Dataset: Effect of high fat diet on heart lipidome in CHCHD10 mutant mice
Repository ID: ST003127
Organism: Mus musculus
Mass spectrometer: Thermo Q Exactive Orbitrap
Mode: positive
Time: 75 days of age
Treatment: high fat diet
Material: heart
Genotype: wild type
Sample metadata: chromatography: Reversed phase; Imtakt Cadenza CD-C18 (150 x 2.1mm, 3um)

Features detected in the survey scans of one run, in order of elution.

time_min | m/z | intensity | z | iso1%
20.28 | 750.560 | 1.5e6 | 1 | 68
20.28 | 285.242 | 1.2e6 | 1 | 10
20.28 | 605.454 | 1.1e6 | 1 | 55
20.28 | 738.623 | 1.0e6 | 1 | 41
20.28 | 1006.812 | 8.1e5 | 1 | 80
20.28 | 1180.776 | 8.1e5 | 1 | 78
20.28 | 700.567 | 7.0e5 | - | -
20.28 | 567.498 | 5.6e5 | - | -
20.28 | 888.644 | 4.6e5 | 1 | 72
20.28 | 829.679 | 4.0e5 | 1 | 81
20.28 | 696.575 | 3.5e5 | - | -
20.29 | 643.529 | 6.2e6 | 1 | 52
20.29 | 549.487 | 3.4e6 | 1 | 37
20.29 | 589.480 | 2.8e6 | 1 | 46
20.29 | 625.519 | 1.3e6 | 1 | 55
20.29 | 852.586 | 1.0e6 | 1 | 67
20.29 | 853.646 | 5.9e5 | - | -
20.31 | 795.635 | 6.9e6 | 1 | 44
20.31 | 1171.754 | 4.3e6 | 1 | 85
20.31 | 1188.777 | 6.9e5 | - | -
20.31 | 651.534 | 4.6e5 | - | -
20.31 | 757.593 | 4.2e5 | - | -
20.33 | 669.544 | 3.6e6 | 1 | 42
20.33 | 825.687 | 1.6e6 | 1 | 65
20.33 | 387.289 | 1.3e6 | - | -
20.33 | 697.365 | 1.3e6 | 1 | 45
20.35 | 736.587 | 2.3e6 | 1 | 51
20.35 | 311.257 | 1.5e6 | - | -
20.35 | 741.543 | 3.3e5 | - | -
20.37 | 803.663 | 9.3e5 | - | -
20.37 | 854.661 | 8.0e5 | - | -
20.37 | 922.290 | 7.1e5 | 1 | 81
20.39 | 828.647 | 6.3e6 | - | -
20.39 | 664.573 | 5.6e5 | - | -
20.39 | 526.293 | 5.0e5 | - | -
20.39 | 728.600 | 3.3e5 | - | -
20.41 | 916.678 | 2.7e6 | 1 | 65
20.41 | 876.683 | 2.5e6 | 1 | 66
20.41 | 842.544 | 1.8e6 | 1 | 58
20.41 | 742.574 | 7.5e5 | - | -
20.41 | 905.709 | 7.5e5 | 1 | 86
20.41 | 508.282 | 3.5e5 | - | -
20.43 | 818.542 | 1.1e6 | 1 | 41
20.43 | 881.710 | 7.3e5 | 1 | 48
20.43 | 385.273 | 5.4e5 | - | -
20.43 | 389.305 | 3.6e5 | - | -
20.45 | 821.650 | 2.4e6 | - | -
20.45 | 770.603 | 1.1e6 | 1 | 61
20.45 | 1197.769 | 8.5e5 | 1 | 43
20.45 | 914.721 | 4.2e5 | 1 | 79
20.45 | 530.323 | 4.1e5 | - | -
20.47 | 712.587 | 6.0e6 | 1 | 50
20.47 | 627.534 | 3.3e6 | 1 | 45
20.47 | 890.662 | 3.1e6 | 1 | 51
20.47 | 798.636 | 2.8e6 | - | -
20.47 | 717.541 | 1.1e6 | 1 | 43
20.47 | 848.554 | 1.1e6 | 1 | 50
20.47 | 796.620 | 7.4e5 | 1 | 53
20.47 | 672.556 | 5.4e5 | - | -
20.47 | 518.529 | 4.3e5 | - | -
20.47 | 282.279 | 3.8e5 | - | -
20.47 | 722.592 | 3.6e5 | - | -
20.49 | 604.506 | 4.8e6 | 1 | 44
20.49 | 667.670 | 3.9e6 | 1 | 44
20.49 | 1132.093 | 3.9e6 | 1 | 81
20.49 | 610.588 | 3.0e6 | 1 | 56
20.49 | 530.529 | 2.7e6 | 1 | 41
20.49 | 733.515 | 5.2e5 | 1 | 50
20.49 | 684.579 | 4.5e5 | - | -
20.49 | 695.560 | 3.8e5 | - | -
20.51 | 1181.038 | 6.8e6 | 1 | 77
20.51 | 631.469 | 6.6e6 | 1 | 43
20.51 | 653.655 | 3.4e6 | 1 | 53
20.51 | 639.638 | 1.3e6 | 1 | 42
20.51 | 264.268 | 1.1e6 | 1 | 11
20.53 | 593.514 | 2.8e6 | 1 | 44
20.53 | 624.603 | 1.6e6 | 1 | 40
20.53 | 652.586 | 5.7e5 | - | -
20.53 | 715.590 | 5.2e5 | - | -
20.55 | 994.714 | 6.6e5 | 1 | 55
20.55 | 263.236 | 5.8e5 | 1 | 24
20.55 | 551.631 | 5.3e5 | - | -
20.55 | 656.583 | 3.7e5 | 1 | 38
20.57 | 822.600 | 1.8e6 | 1 | 52
20.57 | 972.734 | 1.0e6 | 1 | 60
20.57 | 962.785 | 9.0e5 | 1 | 51
20.57 | 692.617 | 5.6e5 | 1 | 61
20.57 | 721.654 | 3.4e5 | - | -
20.59 | 664.588 | 3.1e6 | 1 | 53
20.59 | 678.602 | 1.7e6 | 1 | 51
20.59 | 726.489 | 1.0e6 | 1 | 37
20.59 | 709.498 | 6.8e5 | - | -
20.59 | 1188.753 | 5.0e5 | - | -
20.59 | 1158.107 | 4.7e5 | - | -
20.59 | 674.571 | 4.3e5 | - | -
20.60 | 718.610 | 3.9e6 | 1 | 48
20.60 | 826.662 | 3.4e6 | 1 | 52
20.60 | 1180.091 | 2.0e6 | 1 | 84
20.60 | 745.627 | 6.6e5 | - | -
20.60 | 636.484 | 5.9e5 | - | -
20.60 | 1159.112 | 5.8e5 | - | -
20.60 | 808.657 | 5.3e5 | - | -
20.60 | 665.653 | 4.3e5 | - | -
20.60 | 850.568 | 3.6e5 | - | -
20.62 | 624.236 | 3.6e6 | 1 | 58
20.62 | 630.522 | 1.8e6 | 1 | 46
20.62 | 679.671 | 1.0e6 | 1 | 47
20.62 | 693.685 | 9.5e5 | 1 | 48
20.62 | 618.581 | 8.9e5 | 1 | 64
20.64 | 665.511 | 2.8e6 | 1 | 39
20.64 | 968.699 | 2.7e6 | 1 | 63
20.64 | 600.570 | 8.9e5 | 1 | 49
20.64 | 650.618 | 7.0e5 | 1 | 36
20.64 | 849.599 | 6.4e5 | - | -
20.64 | 556.545 | 6.0e5 | - | -
20.64 | 637.603 | 5.6e5 | - | -
20.64 | 719.543 | 4.5e5 | - | -
20.64 | 816.548 | 4.3e5 | - | -
20.64 | 832.581 | 3.9e5 | - | -
20.66 | 691.526 | 4.0e6 | 1 | 50
20.66 | 828.587 | 2.8e6 | 1 | 65
20.66 | 744.625 | 1.3e6 | - | -
20.66 | 824.613 | 1.3e6 | - | -
20.66 | 707.501 | 1.3e6 | - | -
20.66 | 708.505 | 1.0e6 | - | -
20.66 | 644.596 | 8.2e5 | 1 | 51
20.66 | 684.505 | 7.2e5 | - | -
20.66 | 923.608 | 5.0e5 | - | -
20.66 | 928.707 | 4.5e5 | - | -
20.66 | 365.305 | 4.3e5 | - | -
20.66 | 844.559 | 3.9e5 | - | -
20.66 | 825.556 | 3.9e5 | - | -
20.66 | 604.602 | 3.4e5 | - | -
20.68 | 946.718 | 5.0e6 | 1 | 52
20.68 | 892.678 | 3.8e6 | 1 | 51
20.68 | 746.605 | 1.7e6 | - | -
20.68 | 854.603 | 1.5e6 | 1 | 52
20.68 | 646.549 | 9.3e5 | - | -
20.68 | 809.615 | 7.5e5 | - | -
20.68 | 832.619 | 7.0e5 | - | -
20.68 | 669.544 | 6.0e5 | - | -
20.68 | 626.586 | 4.8e5 | - | -
20.68 | 743.557 | 3.3e5 | - | -
20.70 | 828.690 | 2.1e6 | 1 | 68
20.70 | 818.546 | 9.6e5 | 1 | 65
20.70 | 726.541 | 8.4e5 | - | -
20.70 | 881.708 | 6.0e5 | - | -
20.72 | 738.601 | 1.6e6 | 1 | 60
20.72 | 744.206 | 5.9e5 | - | -
20.72 | 920.641 | 5.4e5 | - | -
20.74 | 851.638 | 5.4e6 | 1 | 56
20.74 | 872.635 | 5.9e5 | - | -
20.74 | 733.584 | 5.6e5 | - | -
20.74 | 918.695 | 3.9e5 | - | -
20.76 | 645.544 | 2.2e6 | - | -
20.76 | 775.669 | 1.3e6 | - | -
20.76 | 770.649 | 6.0e5 | - | -
20.78 | 866.661 | 4.9e6 | 1 | 56
20.78 | 819.693 | 4.5e6 | 1 | 56
20.78 | 1191.779 | 2.5e6 | 1 | 81
20.78 | 802.677 | 1.8e6 | 1 | 57
20.78 | 876.683 | 1.3e6 | - | -
20.78 | 776.672 | 1.1e6 | - | -
20.78 | 625.518 | 5.3e5 | - | -
20.80 | 642.545 | 2.6e6 | 1 | 39
20.80 | 363.289 | 5.9e5 | - | -
20.82 | 588.557 | 3.9e6 | 1 | 46
20.82 | 839.697 | 1.9e6 | - | -
20.82 | 385.273 | 1.9e6 | 1 | 28
20.82 | 633.616 | 5.7e5 | - | -
20.82 | 647.501 | 5.6e5 | - | -
20.82 | 1165.763 | 5.5e5 | - | -
20.82 | 648.554 | 4.6e5 | - | -
20.82 | 587.551 | 4.5e5 | - | -
20.84 | 604.578 | 5.3e6 | - | -
20.84 | 552.608 | 4.4e6 | 1 | 45
20.84 | 569.540 | 2.2e6 | - | -
20.84 | 846.620 | 1.9e6 | 1 | 48
20.84 | 706.568 | 1.2e6 | 1 | 21
20.84 | 668.561 | 1.2e6 | 1 | 50
20.84 | 1198.088 | 1.1e6 | 1 | 50
20.84 | 345.326 | 9.6e5 | - | -
20.84 | 822.655 | 4.6e5 | 2 | 122
20.84 | 536.165 | 3.9e5 | - | -
20.86 | 877.640 | 9.7e5 | - | -
20.86 | 918.758 | 8.0e5 | 1 | 59
20.86 | 598.541 | 6.7e5 | 1 | 34
20.86 | 625.506 | 3.9e5 | - | -
20.86 | 845.717 | 3.8e5 | - | -
20.88 | 868.677 | 4.7e6 | 1 | 61
20.88 | 609.533 | 1.2e6 | - | -
20.88 | 840.704 | 1.2e6 | - | -
20.88 | 810.151 | 8.4e5 | - | -
20.88 | 819.611 | 3.5e5 | - | -
20.88 | 900.640 | 3.3e5 | - | -
20.90 | 732.585 | 3.2e6 | 1 | 51
20.90 | 784.614 | 1.5e6 | 1 | 30
20.90 | 754.573 | 8.4e5 | 1 | 50
20.90 | 832.583 | 5.2e5 | - | -
20.92 | 996.734 | 6.1e5 | 1 | 64
20.92 | 886.587 | 4.0e5 | 1 | 79
20.92 | 868.608 | 3.5e5 | - | -
20.92 | 739.628 | 3.3e5 | - | -
20.93 | 778.572 | 4.2e6 | - | -
20.93 | 894.627 | 1.3e6 | 1 | 53
20.93 | 1182.791 | 6.3e5 | 1 | 51
20.93 | 762.637 | 4.5e5 | 1 | 67
20.93 | 878.640 | 4.3e5 | - | -
20.93 | 831.606 | 3.7e5 | - | -
20.95 | 568.566 | 2.7e6 | 1 | 38
20.95 | 864.646 | 1.0e6 | 1 | 58
20.95 | 1187.749 | 5.6e5 | - | -
20.95 | 590.547 | 5.1e5 | 1 | 53
20.95 | 818.607 | 3.9e5 | - | -
20.95 | 920.641 | 3.8e5 | - | -
20.95 | 904.677 | 3.3e5 | - | -
20.97 | 1173.768 | 6.4e5 | 1 | 50
20.97 | 800.553 | 6.2e5 | 1 | 68
20.97 | 738.625 | 4.4e5 | - | -
20.97 | 996.309 | 4.1e5 | 1 | 87
20.99 | 712.586 | 6.3e6 | 1 | 53
20.99 | 717.542 | 2.1e6 | 1 | 53
20.99 | 832.620 | 9.2e5 | 1 | 32
20.99 | 733.517 | 9.0e5 | 1 | 47
20.99 | 822.640 | 5.4e5 | 1 | 47
20.99 | 651.533 | 4.9e5 | - | -
20.99 | 800.672 | 4.0e5 | - | -
21.01 | 627.535 | 6.6e6 | 1 | 47
21.01 | 707.500 | 5.9e6 | 1 | 48
21.01 | 644.561 | 4.3e6 | 1 | 41
21.01 | 649.516 | 3.2e6 | 1 | 38
21.01 | 669.545 | 2.5e6 | 1 | 44
21.01 | 341.305 | 2.2e6 | 1 | 21
21.01 | 653.550 | 1.9e6 | 1 | 60
21.01 | 670.576 | 1.7e6 | - | -
21.01 | 609.523 | 9.3e5 | - | -
21.01 | 665.490 | 7.8e5 | 1 | 55
21.01 | 728.619 | 5.2e5 | - | -
21.01 | 771.636 | 4.9e5 | - | -
21.01 | 742.617 | 4.1e5 | - | -
21.03 | 902.699 | 2.5e6 | 1 | 56
21.03 | 675.532 | 8.0e5 | - | -
21.03 | 311.237 | 3.8e5 | - | -
21.05 | 828.648 | 3.4e6 | 1 | 61
21.05 | 800.616 | 1.2e6 | 1 | 50
21.05 | 756.634 | 9.4e5 | 1 | 46
21.05 | 681.686 | 3.7e5 | 1 | 59
21.07 | 667.527 | 6.7e6 | 1 | 47
21.07 | 709.517 | 4.7e6 | 1 | 48
21.07 | 602.548 | 4.2e6 | 1 | 38
21.07 | 671.559 | 3.1e6 | 1 | 43
21.07 | 828.587 | 2.5e6 | 1 | 57
21.07 | 796.583 | 2.3e6 | 1 | 51
21.07 | 683.501 | 1.9e6 | 1 | 49
21.07 | 624.556 | 1.6e6 | 1 | 49
21.07 | 645.544 | 1.5e6 | 1 | 50
21.07 | 879.702 | 9.1e5 | - | -
21.07 | 716.616 | 8.4e5 | 1 | 53
21.07 | 664.622 | 8.4e5 | 1 | 49
21.07 | 389.305 | 7.8e5 | 1 | 30
21.07 | 850.631 | 7.2e5 | - | -
21.07 | 629.512 | 6.9e5 | - | -
21.07 | 618.521 | 6.5e5 | - | -
21.07 | 730.634 | 5.0e5 | 1 | 62
21.07 | 728.597 | 4.8e5 | 1 | 45
21.07 | 665.584 | 4.7e5 | - | -
21.07 | 850.570 | 4.6e5 | 1 | 54
21.07 | 822.674 | 4.1e5 | - | -
21.07 | 624.601 | 3.3e5 | - | -
21.09 | 758.601 | 3.3e6 | 1 | 45
21.09 | 748.585 | 3.2e6 | 1 | 54
21.09 | 612.592 | 2.8e6 | 1 | 42
21.09 | 650.571 | 1.8e6 | 1 | 50
21.09 | 782.649 | 9.4e5 | 1 | 58
21.09 | 655.527 | 8.4e5 | 1 | 42
21.09 | 732.626 | 7.3e5 | 1 | 58
21.09 | 909.709 | 5.3e5 | 1 | 73
21.09 | 632.598 | 5.0e5 | - | -
21.09 | 818.565 | 4.6e5 | 1 | 66
21.09 | 745.622 | 4.5e5 | - | -
21.09 | 1014.743 | 3.6e5 | - | -
21.09 | 894.694 | 3.5e5 | 1 | 54
21.11 | 982.716 | 1.0e6 | 1 | 59
21.11 | 634.574 | 1.0e6 | 1 | 43
21.11 | 960.734 | 1.0e6 | 1 | 52
21.11 | 770.566 | 9.6e5 | 1 | 39
21.11 | 676.532 | 6.1e5 | 1 | 54
21.11 | 856.679 | 4.4e5 | - | -
21.11 | 738.599 | 3.4e5 | 1 | 67
21.13 | 837.680 | 2.2e6 | 1 | 51
21.13 | 638.655 | 2.0e6 | 1 | 44
21.13 | 876.683 | 1.6e6 | 1 | 58
21.13 | 824.616 | 1.4e6 | - | -
21.13 | 588.551 | 1.1e6 | 1 | 20
21.13 | 624.642 | 1.1e6 | 1 | 42
21.13 | 623.619 | 9.7e5 | - | -
21.13 | 610.626 | 7.2e5 | 1 | 51
21.13 | 603.528 | 6.0e5 | - | -
21.13 | 1158.785 | 5.9e5 | 1 | 65
21.13 | 1130.126 | 5.4e5 | 1 | 74
21.13 | 310.310 | 3.3e5 | - | -
21.15 | 853.687 | 9.9e5 | 1 | 27
21.15 | 609.604 | 8.8e5 | 1 | 20
21.15 | 1136.802 | 5.2e5 | 1 | 66
21.15 | 618.546 | 3.7e5 | - | -
21.17 | 832.663 | 3.7e6 | 1 | 55
21.17 | 588.571 | 3.1e6 | 1 | 53
21.17 | 628.564 | 2.2e6 | 1 | 38
21.17 | 830.660 | 2.1e6 | 1 | 41
21.17 | 810.681 | 2.1e6 | 1 | 41
21.17 | 607.585 | 1.8e6 | 1 | 21
21.17 | 764.640 | 1.0e6 | 1 | 46
21.17 | 792.668 | 7.1e5 | 1 | 50
21.17 | 874.734 | 4.9e5 | 1 | 60
21.17 | 795.611 | 3.5e5 | - | -
21.19 | 827.699 | 4.8e6 | 1 | 51
21.19 | 720.561 | 9.1e5 | 1 | 29
21.19 | 804.646 | 7.3e5 | 1 | 50
21.19 | 849.681 | 7.2e5 | 1 | 57
21.19 | 848.637 | 5.4e5 | 1 | 52
21.21 | 568.565 | 1.4e6 | 1 | 41
21.21 | 735.532 | 5.0e5 | 1 | 73
21.23 | 698.593 | 8.3e5 | 1 | 48
21.23 | 839.682 | 5.0e5 | 1 | 33
21.23 | 760.616 | 4.0e5 | 1 | 59
21.23 | 880.676 | 3.9e5 | 1 | 70
21.25 | 806.647 | 6.7e6 | 1 | 47
21.25 | 833.709 | 4.6e6 | 1 | 53
21.25 | 811.663 | 1.6e6 | 1 | 48
21.25 | 855.693 | 9.3e5 | - | -
21.25 | 822.622 | 8.6e5 | - | -
21.25 | 880.618 | 3.7e5 | - | -
21.27 | 784.666 | 5.3e6 | 1 | 51
21.27 | 839.638 | 2.4e6 | 1 | 54
21.27 | 858.636 | 1.7e6 | 1 | 61
21.27 | 766.655 | 1.6e6 | 1 | 51
21.27 | 774.637 | 1.1e6 | 1 | 47
21.27 | 881.623 | 4.7e5 | 1 | 47
21.27 | 824.166 | 3.6e5 | - | -
21.29 | 719.558 | 1.8e6 | - | -
21.29 | 908.643 | 1.4e6 | 1 | 50
21.29 | 917.662 | 7.3e5 | 1 | 45
21.29 | 891.654 | 6.3e5 | 1 | 48
21.29 | 652.552 | 4.3e5 | - | -
21.29 | 724.608 | 3.5e5 | 1 | 47
21.31 | 697.576 | 4.4e5 | - | -
21.33 | 714.603 | 5.7e6 | 1 | 51
21.33 | 683.500 | 5.6e6 | 1 | 47
21.33 | 878.699 | 4.0e6 | 1 | 60
21.33 | 607.470 | 1.5e6 | 1 | 40
21.33 | 678.567 | 5.7e5 | 1 | 66
21.33 | 704.617 | 5.6e5 | 1 | 35
21.33 | 754.654 | 5.5e5 | 1 | 64
21.33 | 287.237 | 5.3e5 | - | -
21.33 | 793.613 | 4.8e5 | - | -
21.33 | 1074.772 | 3.5e5 | - | -
21.33 | 1160.002 | 3.5e5 | 1 | 81
21.35 | 551.503 | 6.2e6 | 1 | 36
21.35 | 912.706 | 3.4e6 | 1 | 67
21.35 | 832.620 | 2.2e6 | 1 | 62
21.35 | 1186.017 | 1.8e6 | 1 | 76
21.35 | 671.560 | 1.7e6 | 1 | 50
21.35 | 361.273 | 1.2e6 | 1 | 21
21.35 | 844.643 | 8.4e5 | 1 | 39
21.35 | 654.602 | 6.9e5 | 1 | 47
21.35 | 569.514 | 5.7e5 | - | -
21.35 | 854.602 | 5.4e5 | 1 | 46
21.35 | 904.715 | 5.2e5 | 1 | 58
21.35 | 895.682 | 4.2e5 | - | -
21.37 | 595.529 | 5.2e6 | 1 | 37
21.37 | 646.576 | 3.4e6 | 1 | 44
21.37 | 651.532 | 2.3e6 | 1 | 30
21.37 | 672.592 | 1.1e6 | 1 | 45
21.37 | 655.566 | 1.0e6 | 1 | 62
21.37 | 387.289 | 9.5e5 | 1 | 39
21.37 | 798.634 | 6.6e5 | 1 | 62
21.37 | 676.587 | 3.7e5 | - | -
21.39 | 830.603 | 2.4e6 | 1 | 58
21.39 | 725.396 | 1.5e6 | 1 | 40
21.39 | 918.697 | 1.1e6 | 1 | 62
21.39 | 677.547 | 4.3e5 | - | -
21.39 | 852.585 | 3.8e5 | - | -
21.39 | 661.951 | 3.5e5 | - | -
21.39 | 265.252 | 3.4e5 | - | -
21.41 | 852.683 | 2.3e6 | 1 | 50
21.41 | 702.488 | 9.4e5 | 1 | 38
21.41 | 856.677 | 8.7e5 | 1 | 53
21.41 | 712.609 | 4.9e5 | - | -
21.41 | 538.556 | 4.2e5 | - | -
21.41 | 738.624 | 4.1e5 | 1 | 54
21.41 | 694.634 | 3.8e5 | - | -
21.43 | 711.514 | 5.5e5 | 1 | 54
21.43 | 704.583 | 5.3e5 | 1 | 61
21.47 | 365.305 | 2.1e6 | 1 | 28
21.47 | 728.504 | 1.2e6 | 1 | 50
21.49 | 809.655 | 4.4e5 | - | -
21.49 | 861.676 | 4.2e5 | 1 | 55
21.49 | 1070.328 | 4.0e5 | 1 | 70
21.49 | 754.520 | 3.9e5 | - | -
21.51 | 685.517 | 3.7e6 | 1 | 49
